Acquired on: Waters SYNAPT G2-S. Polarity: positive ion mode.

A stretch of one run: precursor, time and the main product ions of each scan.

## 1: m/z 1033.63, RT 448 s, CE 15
{"x": [464.27, 999.58, 465.28, 1000.58, 500.29, 482.28, 999.56, 1001.57, 466.27, 466.28, 483.29, 603.66, 1001.59, 767.50, 161.22, 339.26, 501.30, 206.86, 538.25, 721.32, 1016.60, 1002.57, 263.02, 412.14, 725.60, 501.93, 483.28, 347.45],
 "I": [100, 46, 37, 34, 18, 14, 13, 8, 6, 6, 6, 5, 5, 5, 5, 5, 4, 4, 4, 4, 4, 4, 4, 3, 3, 3, 3, 3]}

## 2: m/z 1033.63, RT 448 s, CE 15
{"x": [464.27, 999.58, 1000.58, 465.28, 500.29, 1001.57, 482.28, 482.29, 466.27, 1001.59, 466.28, 538.25, 1002.59, 501.30, 339.26, 502.30],
 "I": [100, 44, 31, 30, 22, 14, 12, 11, 7, 6, 6, 5, 4, 3, 3, 3]}

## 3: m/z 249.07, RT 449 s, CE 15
{"x": [126.65, 96.85, 77.21, 168.26, 75.25, 58.17, 155.81, 182.35, 185.36, 202.67, 158.00, 56.42, 117.37, 178.46, 167.92, 154.55, 185.25, 94.40, 149.86, 58.79, 149.12, 53.92, 78.03, 194.20, 117.03, 123.83, 118.95, 78.10],
 "I": [100, 77, 74, 71, 68, 62, 60, 60, 59, 59, 58, 54, 54, 51, 51, 50, 50, 48, 47, 43, 43, 42, 39, 39, 38, 37, 36, 35]}

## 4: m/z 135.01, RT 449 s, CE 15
{"x": [75.64],
 "I": [100]}

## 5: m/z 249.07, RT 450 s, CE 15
{"x": [189.02, 119.28, 133.01, 225.71, 109.99, 101.44, 95.08],
 "I": [100, 52, 44, 39, 33, 30, 28]}

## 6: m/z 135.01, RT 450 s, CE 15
{"x": [135.01],
 "I": [100]}

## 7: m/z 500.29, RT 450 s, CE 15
{"x": [464.27, 465.27, 81.07, 339.26, 215.17, 126.02, 466.27, 63.70, 109.10, 121.10, 135.11, 321.25, 383.20, 126.02, 119.08, 93.07, 149.13, 229.19, 201.16, 227.17, 436.73, 340.27, 466.26, 163.12, 212.14, 283.20, 176.11, 239.17],
 "I": [100, 76, 34, 30, 28, 22, 21, 20, 19, 19, 19, 18, 16, 14, 13, 12, 12, 12, 12, 12, 11, 11, 10, 10, 10, 10, 9, 9]}

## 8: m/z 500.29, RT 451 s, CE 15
{"x": [464.27, 339.26, 126.02, 465.28, 147.11, 465.27, 466.27, 201.16, 229.15, 340.26, 237.07, 321.26, 199.15, 193.07, 119.08, 133.10, 131.08, 105.07, 239.18, 145.10, 213.16, 340.27, 211.14, 148.12, 159.11, 123.11, 328.16, 108.09],
 "I": [100, 41, 36, 25, 23, 22, 22, 20, 15, 15, 12, 12, 12, 11, 11, 11, 10, 10, 10, 10, 9, 9, 9, 8, 8, 8, 7, 7]}

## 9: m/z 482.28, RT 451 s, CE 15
{"x": [464.27, 465.28, 177.12, 339.26, 131.08, 135.11, 175.15, 145.10, 96.11, 221.46, 126.02, 339.27, 87.64, 351.85, 434.35, 215.85, 216.18, 221.79, 133.10, 263.82, 202.17, 196.08, 311.20, 382.30, 208.06, 232.17, 466.26, 197.13],
 "I": [100, 26, 18, 18, 16, 12, 12, 12, 12, 11, 11, 11, 10, 10, 9, 9, 9, 9, 8, 8, 8, 8, 8, 8, 8, 8, 8, 8]}

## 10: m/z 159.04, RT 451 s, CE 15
{"x": [159.05, 87.77, 86.99, 102.35, 146.72, 118.00, 89.00, 139.32, 95.27, 57.83, 152.88],
 "I": [100, 82, 70, 67, 64, 61, 56, 52, 47, 42, 42]}

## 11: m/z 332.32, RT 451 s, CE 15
{"x": [332.32, 91.05, 138.95, 240.27, 240.26, 241.27, 201.00, 103.02, 175.10, 219.01, 203.98, 241.26, 164.97, 194.98, 180.01, 156.96, 140.96, 119.01, 162.98, 174.98, 298.93, 176.97, 253.22, 181.96, 209.50, 176.96, 165.14, 167.69],
 "I": [100, 42, 28, 26, 23, 15, 9, 9, 9, 8, 8, 7, 6, 6, 6, 5, 5, 5, 5, 5, 4, 4, 4, 4, 4, 4, 3, 3]}

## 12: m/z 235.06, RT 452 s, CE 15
{"x": [55.43, 156.96, 119.20, 138.95, 164.96, 120.94],
 "I": [100, 61, 59, 51, 49, 38]}

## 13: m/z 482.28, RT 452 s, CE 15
{"x": [464.27, 465.28, 126.02, 187.15, 199.14, 215.18, 121.10, 321.26, 340.26, 105.07, 135.12, 120.09, 169.10, 339.26, 239.17, 147.11, 228.17, 311.20, 229.16, 194.19, 135.11, 150.02, 321.25, 472.97, 108.01, 213.15, 428.80, 448.71],
 "I": [100, 83, 52, 51, 43, 40, 37, 37, 36, 35, 30, 30, 28, 26, 25, 25, 23, 23, 23, 22, 20, 20, 20, 19, 19, 18, 18, 18]}

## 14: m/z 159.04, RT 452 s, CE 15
{"x": [117.00, 131.01, 115.02, 77.00, 71.05, 111.01, 113.00, 136.07, 159.04, 101.01, 83.52],
 "I": [100, 63, 63, 36, 34, 28, 28, 25, 24, 23, 19]}

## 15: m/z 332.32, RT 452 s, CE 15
{"x": [332.32, 240.26, 91.05, 241.26, 190.98, 138.95, 156.96, 122.95, 92.06, 148.97, 162.98, 60.80, 117.00, 219.01, 120.94, 140.96, 176.99, 91.52, 178.98, 197.00, 198.98, 94.60, 228.78, 238.91, 177.00, 159.04, 166.98, 139.16],
 "I": [100, 56, 40, 22, 14, 13, 10, 7, 6, 5, 5, 5, 5, 5, 4, 4, 4, 3, 3, 3, 3, 3, 3, 3, 3, 3, 3, 3]}

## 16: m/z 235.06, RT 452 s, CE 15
{"x": [235.19],
 "I": [100]}

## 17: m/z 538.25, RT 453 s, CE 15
{"x": [520.24, 148.00, 399.27, 424.41, 298.93, 132.90, 118.36, 414.32, 347.75, 486.26, 392.98, 397.26, 504.26, 538.51, 411.46, 384.71, 430.60, 257.26, 480.79, 482.47, 58.02, 382.99, 403.14, 182.76, 115.49, 504.22, 233.53, 354.53],
 "I": [100, 68, 60, 60, 56, 53, 51, 48, 46, 46, 45, 44, 40, 37, 31, 31, 31, 30, 30, 30, 25, 25, 25, 24, 22, 22, 21, 21]}

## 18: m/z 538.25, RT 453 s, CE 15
{"x": [538.25, 521.24, 486.25, 502.23, 162.09, 505.27, 495.65, 518.76, 423.95, 266.01, 514.53, 147.06, 463.14, 497.29, 520.24, 148.06, 411.72, 538.32, 463.10, 247.28, 363.09, 413.24, 527.04, 385.06, 394.60, 281.04, 391.04, 341.01],
 "I": [100, 47, 46, 43, 31, 28, 27, 27, 25, 25, 22, 22, 22, 22, 21, 21, 21, 21, 20, 19, 18, 17, 17, 17, 16, 16, 15, 14]}

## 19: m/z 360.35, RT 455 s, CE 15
{"x": [360.36, 146.24, 158.13, 56.70, 268.29, 298.20, 125.21, 356.15, 112.98, 129.42, 360.35, 255.35, 269.30, 318.00, 66.50, 213.79, 315.52, 86.58, 168.26, 352.73, 146.14, 282.97, 86.67, 289.39, 326.77, 91.05, 228.19, 73.14],
 "I": [100, 69, 63, 51, 49, 40, 37, 36, 35, 26, 25, 24, 23, 23, 22, 22, 22, 21, 21, 21, 21, 21, 20, 20, 20, 19, 19, 18]}

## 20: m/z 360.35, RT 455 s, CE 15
{"x": [360.36, 268.30, 126.05, 328.18, 219.92, 254.21, 354.99, 257.12, 293.01, 114.10, 351.05, 260.85, 269.30, 250.22, 279.71, 214.57, 319.04, 208.29, 222.97, 291.82, 206.88, 226.97, 246.99, 262.01, 324.17, 219.97, 360.19, 97.51],
 "I": [100, 41, 13, 12, 11, 10, 10, 10, 10, 10, 9, 9, 9, 8, 8, 8, 8, 8, 8, 8, 8, 8, 7, 7, 7, 6, 6, 6]}

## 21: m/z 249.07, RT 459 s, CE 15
{"x": [61.70, 170.73, 186.36, 128.01, 150.54, 114.06, 137.75, 138.95, 179.16, 142.67, 131.85, 67.14, 249.19, 117.49, 124.37, 58.62, 114.12, 202.46, 118.00, 107.42, 182.03, 97.56, 113.82, 160.20, 73.45, 206.35, 207.78, 60.94],
 "I": [100, 100, 83, 75, 75, 67, 64, 59, 58, 56, 55, 54, 52, 49, 46, 46, 45, 45, 42, 41, 41, 39, 39, 39, 38, 38, 38, 30]}

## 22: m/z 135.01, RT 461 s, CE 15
{"x": [62.99, 127.37, 124.07],
 "I": [100, 58, 46]}

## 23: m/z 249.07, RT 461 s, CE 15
{"x": [54.94, 192.96, 141.04, 180.98, 249.07],
 "I": [100, 31, 25, 21, 21]}

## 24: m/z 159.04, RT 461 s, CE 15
{"x": [131.01, 117.00, 66.83, 145.68, 116.32, 156.52, 59.46, 52.99, 117.98, 120.72, 130.78, 72.13, 62.99, 66.27, 121.04, 133.03, 117.58, 93.09, 63.94, 103.02, 104.72, 133.46, 155.74, 56.09, 101.04, 57.93, 72.83, 157.31],
 "I": [100, 95, 91, 86, 81, 79, 78, 77, 77, 77, 72, 72, 67, 67, 67, 67, 65, 65, 64, 60, 60, 60, 60, 58, 58, 56, 56, 56]}

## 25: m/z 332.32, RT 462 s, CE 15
{"x": [332.32, 240.26, 91.05, 241.27, 138.95, 122.95, 82.04, 220.01, 164.96, 251.68, 267.94, 136.98, 235.97, 82.35, 105.00, 261.12, 87.05, 291.04, 139.26, 91.10, 163.10, 249.07, 219.01, 163.77, 230.45, 120.82, 200.66, 103.08],
 "I": [100, 52, 20, 16, 9, 8, 7, 6, 6, 5, 5, 5, 4, 4, 4, 4, 4, 3, 3, 3, 3, 3, 3, 3, 3, 3, 3, 2]}

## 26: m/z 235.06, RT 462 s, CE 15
{"x": [138.95, 122.95, 235.06, 158.71, 159.05, 212.09, 93.69, 132.01, 166.13, 184.36, 209.00, 233.32, 127.52, 147.00, 205.47],
 "I": [100, 74, 35, 32, 31, 22, 21, 12, 12, 12, 12, 12, 11, 11, 11]}

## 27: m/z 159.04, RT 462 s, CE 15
{"x": [105.00, 113.04, 87.03, 123.01, 62.99, 86.99, 57.03, 129.04, 98.99, 115.02, 131.05, 131.01, 135.90, 129.03, 117.00, 132.05],
 "I": [100, 85, 73, 58, 50, 50, 48, 43, 42, 41, 39, 36, 35, 33, 31, 29]}

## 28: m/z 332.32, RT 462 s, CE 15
{"x": [332.33, 240.26, 138.95, 91.05, 241.27, 219.01, 156.96, 201.00, 122.95, 162.98, 200.99, 260.05, 261.05, 313.74, 136.97, 265.77, 81.03, 240.70, 332.17, 91.25, 176.96, 211.01, 219.69, 332.44, 221.99, 275.03, 109.10, 220.99],
 "I": [100, 58, 22, 22, 22, 12, 11, 8, 7, 7, 6, 6, 5, 5, 5, 4, 4, 4, 3, 3, 3, 3, 3, 3, 3, 2, 2, 2]}

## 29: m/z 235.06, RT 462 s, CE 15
{"x": [235.06, 131.01, 138.95, 190.98, 156.08, 201.00, 216.93, 140.12, 141.20],
 "I": [100, 52, 40, 40, 30, 30, 28, 22, 22]}

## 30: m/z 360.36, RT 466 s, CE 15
{"x": [268.29, 91.05, 360.36, 166.50, 83.93, 348.74, 100.86, 300.15, 127.01, 325.09, 83.55, 97.51, 325.24, 127.10, 317.80, 268.29, 169.25, 288.64, 175.47, 204.40, 218.69, 153.33, 166.96, 265.11, 281.99, 325.42, 267.74, 317.48],
 "I": [100, 65, 54, 29, 27, 26, 26, 26, 25, 24, 24, 24, 23, 23, 21, 21, 20, 20, 20, 20, 19, 18, 18, 18, 16, 16, 16, 16]}

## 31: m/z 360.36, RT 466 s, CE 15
{"x": [360.36, 268.30, 157.94, 180.98, 269.30, 164.94, 121.09, 268.29, 166.96, 328.12, 123.77, 292.66, 198.96, 211.75, 55.05, 243.95, 179.97, 301.25, 186.98, 328.99, 283.91, 299.27, 76.96, 130.13, 242.79, 141.07, 278.84, 154.61],
 "I": [100, 43, 22, 15, 14, 13, 12, 11, 11, 11, 10, 10, 9, 8, 8, 8, 7, 7, 7, 7, 6, 6, 6, 6, 6, 5, 5, 5]}

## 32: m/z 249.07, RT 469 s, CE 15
{"x": [187.44, 215.07, 225.73, 106.50, 64.79, 141.46, 171.94, 249.08, 166.98, 162.58, 99.08, 232.45, 95.77, 197.33, 218.93, 126.19, 192.78, 175.55, 56.25, 76.84, 65.29, 85.42, 194.29, 117.01, 237.13, 137.14, 82.04, 171.88],
 "I": [100, 72, 70, 57, 53, 52, 51, 49, 47, 44, 43, 41, 39, 38, 38, 35, 34, 32, 31, 31, 30, 29, 28, 26, 24, 23, 22, 21]}

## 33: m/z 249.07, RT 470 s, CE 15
{"x": [249.07, 173.78, 201.89, 196.96, 190.40, 234.41, 57.68, 103.46, 57.04, 129.03, 178.04, 231.06, 106.33],
 "I": [100, 41, 26, 25, 20, 18, 17, 17, 16, 16, 16, 16, 16]}

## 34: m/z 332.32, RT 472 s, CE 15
{"x": [332.32, 240.26, 240.27, 241.27, 138.95, 91.05, 140.97, 162.98, 91.05, 261.06, 202.98, 148.97, 164.96, 314.66, 195.16, 328.68, 139.95, 177.00, 156.96, 122.95, 201.00, 305.16, 79.05, 71.88, 226.40, 117.06, 164.97, 253.95],
 "I": [100, 25, 23, 16, 14, 11, 9, 8, 7, 7, 6, 6, 6, 5, 5, 5, 5, 4, 4, 4, 4, 4, 4, 4, 4, 4, 4, 4]}

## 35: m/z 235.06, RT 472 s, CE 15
{"x": [138.95, 159.04, 122.07, 156.96, 79.01, 146.09, 93.04, 191.07, 190.98, 194.98, 153.83],
 "I": [100, 73, 66, 65, 54, 51, 49, 46, 41, 37, 34]}

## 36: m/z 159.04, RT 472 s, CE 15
{"x": [100.55, 113.00, 159.05, 62.99, 117.00, 133.01, 116.99, 131.05, 115.02, 83.37, 114.01, 88.02, 118.00],
 "I": [100, 95, 68, 57, 50, 40, 35, 35, 33, 32, 27, 25, 25]}

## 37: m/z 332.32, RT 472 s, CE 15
{"x": [332.32, 240.26, 91.05, 138.95, 122.95, 241.27, 164.96, 261.05, 219.01, 139.95, 190.98, 92.06, 258.27, 85.08, 98.10, 274.49, 166.95, 262.06, 106.98, 194.98, 117.00, 102.98, 140.96, 235.00, 240.48, 79.05, 129.00, 91.23],
 "I": [100, 47, 23, 13, 8, 7, 6, 5, 4, 4, 4, 4, 4, 3, 3, 3, 3, 3, 3, 3, 3, 2, 2, 2, 2, 2, 2, 2]}

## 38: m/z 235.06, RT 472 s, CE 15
{"x": [138.95, 190.98, 137.97, 223.82, 190.99, 162.98, 164.98, 217.05, 139.01, 140.95, 81.07, 91.90, 212.06, 131.01],
 "I": [100, 68, 56, 44, 40, 34, 34, 31, 28, 28, 22, 22, 22, 21]}

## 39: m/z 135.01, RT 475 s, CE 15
{"x": [112.77, 64.85, 50.27, 109.83, 96.16, 54.61, 65.67, 116.59, 128.75, 122.06, 105.49, 62.74, 58.16, 84.87, 90.05, 131.86, 68.52, 74.11, 92.90, 95.14, 130.85, 61.75, 93.10, 58.96, 107.06, 134.93, 106.97],
 "I": [100, 85, 76, 65, 62, 60, 49, 46, 46, 44, 40, 38, 36, 36, 32, 32, 30, 28, 23, 22, 22, 22, 22, 22, 21, 21, 19]}

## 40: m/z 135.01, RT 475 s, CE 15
{"x": [106.15, 88.11, 88.80, 135.01],
 "I": [100, 35, 25, 24]}

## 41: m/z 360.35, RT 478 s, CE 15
{"x": [360.36, 64.74, 110.83, 268.29, 166.96, 169.15, 325.99, 213.40, 105.33, 141.10, 142.13, 61.58, 83.72, 110.22, 208.46, 271.02, 92.30, 135.89, 232.75, 347.08, 91.05, 317.35, 136.75, 157.57, 132.16, 247.79, 164.12, 104.49],
 "I": [100, 35, 33, 33, 31, 25, 24, 23, 22, 22, 21, 20, 20, 20, 20, 19, 18, 18, 17, 17, 17, 16, 15, 15, 15, 15, 14, 14]}

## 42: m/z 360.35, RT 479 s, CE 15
{"x": [360.35, 268.29, 347.39, 268.30, 190.96, 275.01, 193.01, 217.02, 74.09, 168.13, 244.22, 268.32, 153.98, 113.10, 262.89, 277.00, 163.94, 219.92, 231.32, 260.47, 138.10, 301.41, 182.19, 207.99, 237.92, 251.03, 158.12, 243.92],
 "I": [100, 32, 21, 17, 15, 13, 13, 12, 11, 9, 9, 8, 8, 7, 7, 7, 7, 7, 7, 7, 7, 7, 6, 6, 6, 6, 5, 5]}

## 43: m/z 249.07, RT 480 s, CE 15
{"x": [199.24, 51.48, 224.43, 187.62, 128.76, 147.61, 205.56, 141.47, 57.85, 77.12, 165.03, 183.55, 73.15, 85.23, 90.27, 200.47, 171.21, 210.53, 122.60, 97.09, 78.02, 130.89, 120.94, 83.88, 210.21, 105.99, 222.94, 130.99],
 "I": [100, 86, 65, 64, 62, 57, 57, 54, 54, 52, 50, 49, 49, 48, 45, 45, 43, 41, 41, 40, 39, 32, 32, 29, 28, 26, 26, 25]}

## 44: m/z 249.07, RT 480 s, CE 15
{"x": [205.03, 171.16, 213.24, 225.94, 158.90, 106.38, 223.07, 235.05, 140.96, 108.18, 160.05, 104.02, 74.34, 150.64, 122.41, 89.81, 103.29, 132.95],
 "I": [100, 91, 86, 84, 82, 70, 70, 66, 61, 57, 55, 50, 48, 41, 36, 34, 34, 34]}

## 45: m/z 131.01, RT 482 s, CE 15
{"x": [100.17, 51.19, 50.03, 124.06, 90.28, 84.87, 75.09, 130.99, 95.69, 52.67, 54.00, 68.19, 58.76, 121.47, 114.90, 64.15, 111.18, 117.39, 131.38, 59.72, 50.96, 76.06, 87.38, 89.69, 93.04, 122.01, 51.86, 56.99],
 "I": [100, 86, 58, 57, 51, 49, 48, 45, 44, 38, 35, 34, 33, 33, 31, 30, 29, 28, 28, 27, 26, 25, 25, 25, 25, 25, 21, 21]}

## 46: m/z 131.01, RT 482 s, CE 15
{"x": [114.36, 110.78, 93.38, 62.34, 113.00],
 "I": [100, 22, 20, 18, 17]}

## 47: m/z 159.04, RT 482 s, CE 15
{"x": [67.12, 117.20, 116.91, 87.02, 105.07, 119.56, 105.15, 90.18, 95.66, 68.48, 60.45, 154.20, 118.99, 153.26, 154.58, 64.07, 97.07, 116.23, 127.72, 102.14, 101.76, 77.90, 93.31, 113.00, 90.39, 111.02, 105.92, 89.00],
 "I": [100, 83, 73, 64, 56, 49, 48, 47, 47, 45, 41, 40, 37, 37, 36, 35, 35, 34, 33, 33, 32, 31, 31, 31, 30, 30, 28, 26]}

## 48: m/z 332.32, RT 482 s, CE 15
{"x": [332.32, 240.26, 91.05, 241.27, 240.27, 262.06, 190.98, 138.95, 138.95, 129.03, 201.00, 163.99, 189.41, 194.97, 99.23, 158.97, 112.85, 326.61, 149.09, 122.95, 179.98, 317.08, 146.95, 167.22, 241.76, 100.93, 162.98, 162.99],
 "I": [100, 50, 25, 14, 13, 13, 10, 10, 9, 8, 8, 6, 6, 6, 4, 4, 4, 4, 4, 4, 3, 3, 3, 3, 3, 3, 3, 3]}

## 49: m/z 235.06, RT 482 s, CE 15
{"x": [138.95, 106.71, 156.96, 55.49, 63.33, 194.98, 195.98, 118.00, 198.08, 138.96, 166.05, 159.05, 136.08, 179.10, 195.15, 76.61, 72.81, 106.74, 158.84],
 "I": [100, 74, 53, 44, 42, 38, 38, 37, 36, 34, 33, 29, 26, 23, 22, 21, 19, 19, 19]}

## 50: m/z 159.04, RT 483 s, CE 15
{"x": [159.04, 114.01, 117.00, 133.01, 85.01, 112.35, 129.04],
 "I": [100, 57, 42, 40, 38, 34, 30]}

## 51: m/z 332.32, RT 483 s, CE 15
{"x": [332.32, 240.26, 332.33, 91.05, 138.95, 162.99, 164.96, 201.00, 219.01, 159.04, 261.06, 190.98, 91.05, 122.95, 186.98, 146.96, 217.03, 202.98, 81.07, 156.96, 220.99, 205.03, 220.01, 138.10, 282.02, 229.36, 139.95, 146.90],
 "I": [100, 89, 73, 46, 38, 18, 18, 14, 14, 12, 12, 12, 11, 11, 10, 10, 9, 9, 8, 8, 8, 7, 7, 6, 6, 5, 5, 5]}
